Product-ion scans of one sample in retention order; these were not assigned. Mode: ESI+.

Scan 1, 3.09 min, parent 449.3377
strong (>30%): 59.0624 449.3430
medium (5-30%): 264.8702 344.9421 367.2498 367.2887
weak (<5%): 58.8880 149.0506 238.9536 256.9631 326.9267 367.2687 375.2432

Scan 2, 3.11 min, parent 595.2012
strong (>30%): 414.9491 595.2050
medium (5-30%): 59.0625 256.9650 408.9333 426.8956 430.8970 432.9664 474.9895 490.9035
weak (<5%): 274.9772 412.8799 444.9403 444.9879 488.8081 488.9532 534.9346 535.2112

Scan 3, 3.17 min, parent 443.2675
strong (>30%): 309.2103 327.2188 443.2668
medium (5-30%): 383.2474
weak (<5%): 339.0020 345.2369 357.0110

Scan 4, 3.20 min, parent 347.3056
strong (>30%): 329.2998
medium (5-30%): 71.0873 96.0913 104.9898 302.9753 312.2277 347.3087
weak (<5%): 57.0708 67.0573 83.0879 86.1059 255.2606 330.0093

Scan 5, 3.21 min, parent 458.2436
strong (>30%): 324.1866 327.2894 458.2437
medium (5-30%): 145.9741 205.9976 322.1667 384.2188 398.2203 440.2284
weak (<5%): 127.9661 163.9883 169.9773 224.0530 295.9658 327.2500 342.1865 342.2135 371.9835

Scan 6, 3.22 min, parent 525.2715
strong (>30%): 465.2491
medium (5-30%): 213.0048 391.2160 409.2256 525.2715
weak (<5%): 181.0853 339.0075 367.2796 405.2325

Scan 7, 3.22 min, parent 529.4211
strong (>30%): 256.2639 367.2825 423.2383 469.2513
medium (5-30%): 59.0631 375.2168 467.2295 467.2539 469.2910
weak (<5%): 449.2856

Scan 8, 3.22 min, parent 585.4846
strong (>30%): 465.2405 481.2256 525.2609 585.4841
medium (5-30%): 59.0619 241.1056 367.2852 391.2121 525.2941
weak (<5%): 59.0711 241.0628

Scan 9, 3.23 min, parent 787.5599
strong (>30%): 443.2666 727.5352 787.5588
medium (5-30%): 309.2086 327.2212 383.2453 401.2580 635.4901 653.4994
weak (<5%): 461.2739

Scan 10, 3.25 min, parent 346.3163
strong (>30%): 328.2930
medium (5-30%): 254.2556 272.2664 329.0847
weak (<5%): 57.0721 71.0888 81.0716 83.0863 95.0863 109.1038 138.1344 217.0282 236.2461 253.0007 253.2526 286.2243 311.2119 329.0091

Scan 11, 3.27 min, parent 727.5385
strong (>30%): 309.2137 383.2548 533.2093 635.4886 653.4948 653.5153 667.5129 727.5400
medium (5-30%): 59.0659 327.2269 367.2800 382.3022 383.2988 401.2581 443.2659 563.2185 579.1660 581.2341 623.2567 623.2954 647.2560 665.2265 667.2452 667.2661 667.2919
weak (<5%): 337.0972 382.2719 383.1872 383.3502 533.1964 551.2258 579.4700 581.2122 607.2463 615.1878 665.3756

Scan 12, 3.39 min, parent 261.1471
strong (>30%): 98.9756
medium (5-30%): 99.9802 140.0005 141.0034 158.9954 159.9993 178.0108 200.0251 201.0213
weak (<5%): 54.9877 116.9849 117.9940 140.9613 140.9765 141.0221 141.0402 159.0343 159.0429 160.0329 178.0382 180.9743 200.9725 200.9895 201.0596 219.0351 220.0588 226.1807

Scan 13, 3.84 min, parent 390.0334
strong (>30%): 201.1485 355.2809
medium (5-30%): 127.1170 155.1418 167.0394 216.9520 229.1762 269.8633 305.8784 331.9157 345.9549 346.0193 347.8963 349.0645

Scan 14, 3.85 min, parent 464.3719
strong (>30%): 74.0978 171.1388 429.0874
medium (5-30%): 88.1144 149.0210 171.1575 223.0650 316.9311 341.0260 343.0166 417.3155 423.3032 431.0869 435.3289 447.0982 447.1187
weak (<5%): 165.0389 207.0255 225.0441 248.9435 327.2358 341.0087 341.9711 388.3254 391.2972 404.9859 417.3288 447.3312

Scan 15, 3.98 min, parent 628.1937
strong (>30%): 355.0699 371.1010 628.1942
medium (5-30%): 223.0632 266.9984 281.0507 297.0836 341.0186 429.0878 445.1203 593.1569
weak (<5%): 73.0485 207.0313 225.0436 241.0728 268.9756 285.0087 299.0605 359.0300 389.1116 611.1674

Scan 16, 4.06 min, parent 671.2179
strong (>30%): 671.2187
medium (5-30%): 59.0628
weak (<5%): 564.8911

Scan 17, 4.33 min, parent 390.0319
strong (>30%): 355.2856
medium (5-30%): 127.1127 149.0241 201.1465 229.1810 271.9401 349.0584
weak (<5%): 98.9776 229.1440 287.8946

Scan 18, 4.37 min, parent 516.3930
strong (>30%): 327.2529 355.2844
medium (5-30%): 127.1119
weak (<5%): 57.0727 155.1428

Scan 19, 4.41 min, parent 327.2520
strong (>30%): 327.2532
medium (5-30%): 57.0725 127.1118 152.0608 215.0268 251.0462 266.9882
weak (<5%): 59.0637 67.0573 77.0394 98.9845 109.1006 137.0252 151.0674 153.0695 162.9260 168.0568 174.9910 215.0711 224.9774 227.0867 228.0910 233.0356 251.0009 251.0081 310.1797 310.2328

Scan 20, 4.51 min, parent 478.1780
strong (>30%): 281.0504 297.0820 355.0698 371.1006
medium (5-30%): 88.1131 207.0317 221.0839 223.0626 225.0424 265.0192 266.9980 299.0584 461.1469 478.1782
weak (<5%): 73.0478 239.0964 268.9768 285.0108

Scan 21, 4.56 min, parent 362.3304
strong (>30%): 201.1481 327.2531 362.3302
medium (5-30%): 57.0722 127.1119 145.1261 241.9835
weak (<5%): 163.0737 172.9412 260.9490 345.2475 345.2691

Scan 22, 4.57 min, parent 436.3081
strong (>30%): 376.2901 436.3057
medium (5-30%): 149.0220 271.9700 374.2739 391.2829 394.3046 419.2780 419.3107
weak (<5%): 88.1143 256.9519

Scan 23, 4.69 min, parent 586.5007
strong (>30%): 88.1126 413.2651
medium (5-30%): 59.0627 127.1093 327.2525 355.2827 383.3150 395.2671 397.2839 397.3040 411.3455 425.3242 425.3574 425.3759 569.4278
weak (<5%): 88.0763 177.1161 397.3364 414.2704

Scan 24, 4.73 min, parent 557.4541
strong (>30%): 59.0636 557.4519
medium (5-30%): 167.0819 358.0707 413.2636 496.9593
weak (<5%): 167.1509 371.2337 373.1029 393.3223 497.2708 515.2614

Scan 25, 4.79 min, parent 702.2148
strong (>30%): 355.0702 371.1015 429.0886 445.1199 702.2128
medium (5-30%): 223.0629 266.9994 281.0515 297.0824 341.0183 667.1761
weak (<5%): 73.0481 149.0447 207.0325 225.0419 285.0087 299.0609 315.0928 359.0284 463.1329 503.1083 519.1384 651.1504 685.1791

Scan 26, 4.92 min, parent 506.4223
strong (>30%): 88.1126 506.4211
medium (5-30%): 102.1305 116.1420 448.2977 471.2251 489.3401
weak (<5%): 88.0783 207.0851 218.9494 241.1917 383.9930 424.3594 444.2216 446.2213 489.2262 489.3065

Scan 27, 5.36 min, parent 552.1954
strong (>30%): 207.0312 223.0633 281.0513 341.0175 355.0694 371.1009 429.0893 445.1194 552.1969
medium (5-30%): 209.0109 221.0827 225.0423 265.0190 267.0020 285.0091 297.0820 299.0620 313.1120 359.0248 535.1684
weak (<5%): 73.0482 147.0667 149.0452 190.9975 239.0983 295.1033 315.0947 324.9838 373.0862 387.9305 447.8836

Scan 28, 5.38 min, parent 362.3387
strong (>30%): 201.1483 327.2525 362.3374
medium (5-30%): 57.0725 127.1115 345.2584
weak (<5%): 145.1220 241.9932

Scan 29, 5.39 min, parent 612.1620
strong (>30%): 281.0506 297.0817 355.0700 612.1652
medium (5-30%): 207.0316 223.0625 225.0435 266.9990 299.0637 371.1027 373.0777 400.9843 489.0555 505.0821 595.1390
weak (<5%): 209.0109 221.0844 577.1302

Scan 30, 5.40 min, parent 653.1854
strong (>30%): 59.0630 119.0852 512.8742 532.9274 590.8664 609.0077 653.1813
medium (5-30%): 262.9787 384.8523 413.2637 418.9892 426.9029 433.6729 442.7785 471.8503 488.8835 504.8766 510.9806 530.8057 530.8431 547.2578

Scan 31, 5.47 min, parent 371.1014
strong (>30%): 268.9774
medium (5-30%): 59.0615 59.0708 166.9521 184.9613 194.9604 250.9645 266.9813 267.0005 310.9681 352.9576 355.0665 371.0997
weak (<5%): 73.0468 271.9452 285.0098 311.0409

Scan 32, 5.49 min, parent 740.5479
strong (>30%): 740.5441
medium (5-30%): 88.1127 350.3375
weak (<5%): 350.3586 413.2580

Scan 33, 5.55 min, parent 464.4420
strong (>30%): 74.0986 149.0225 264.2690 447.3445 464.4459
medium (5-30%): 85.1018 141.1597 167.0336 167.0400 171.1385 257.2600 282.2794 307.1886 326.9995 339.3431 343.0098 429.0943 431.0846 435.3373 447.1201
weak (<5%): 57.0746 88.1138 99.1151 147.0697 149.0450 181.0359 287.1586 289.1783 423.3223 429.3516 447.1610 447.4088

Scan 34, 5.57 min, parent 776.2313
strong (>30%): 355.0690 371.1008 776.2303
medium (5-30%): 223.0621 281.0505 297.0822 341.0174 429.0886 445.1198 503.1084 519.1395 741.1956
weak (<5%): 149.0444 207.0342 221.0833 266.9977 285.0107 299.0616 359.0284 389.1133 415.0369 725.1566

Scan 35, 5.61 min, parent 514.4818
strong (>30%): 88.1127 353.2643 514.4858
medium (5-30%): 127.1149 325.2362 327.2604 355.2740 355.2910 454.2372 497.3581
weak (<5%): 95.0851 102.1243 113.0586 117.0925 149.0199 185.1132 325.1968 325.2146 325.2706 327.2450 353.2338 413.2806 479.4430

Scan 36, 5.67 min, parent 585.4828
strong (>30%): 59.0630 585.4760
medium (5-30%): 525.3448
weak (<5%): 195.0338 195.0652 413.2511 413.2725 414.2717 496.3062 514.1771

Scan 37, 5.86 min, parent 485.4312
strong (>30%): 59.0628 485.4321
medium (5-30%): 380.9909 443.1596 468.3157 468.4426
weak (<5%): 88.1160 127.0791 172.9818 239.1542 245.1487 276.9419 295.0409 306.8501 321.1317 338.9720 383.1477 393.3571 424.9643 425.0050 425.0504

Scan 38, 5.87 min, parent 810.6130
strong (>30%): 751.5377 810.6102
medium (5-30%): 580.5374 627.5449
weak (<5%): 579.5305 793.5373

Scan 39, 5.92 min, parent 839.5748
strong (>30%): 579.5341
medium (5-30%): 822.5480 839.5757
weak (<5%): 449.3415

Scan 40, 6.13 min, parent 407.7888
strong (>30%): 378.2769
medium (5-30%): 149.0204 162.9447 264.2692 264.2778 369.2631 369.2781 369.7733 378.7797
weak (<5%): 180.9570

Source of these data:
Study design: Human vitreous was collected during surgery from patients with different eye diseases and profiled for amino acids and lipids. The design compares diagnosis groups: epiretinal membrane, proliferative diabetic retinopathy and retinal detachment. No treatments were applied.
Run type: standard
Material: lipid standards
Method: positive mode
Dataset: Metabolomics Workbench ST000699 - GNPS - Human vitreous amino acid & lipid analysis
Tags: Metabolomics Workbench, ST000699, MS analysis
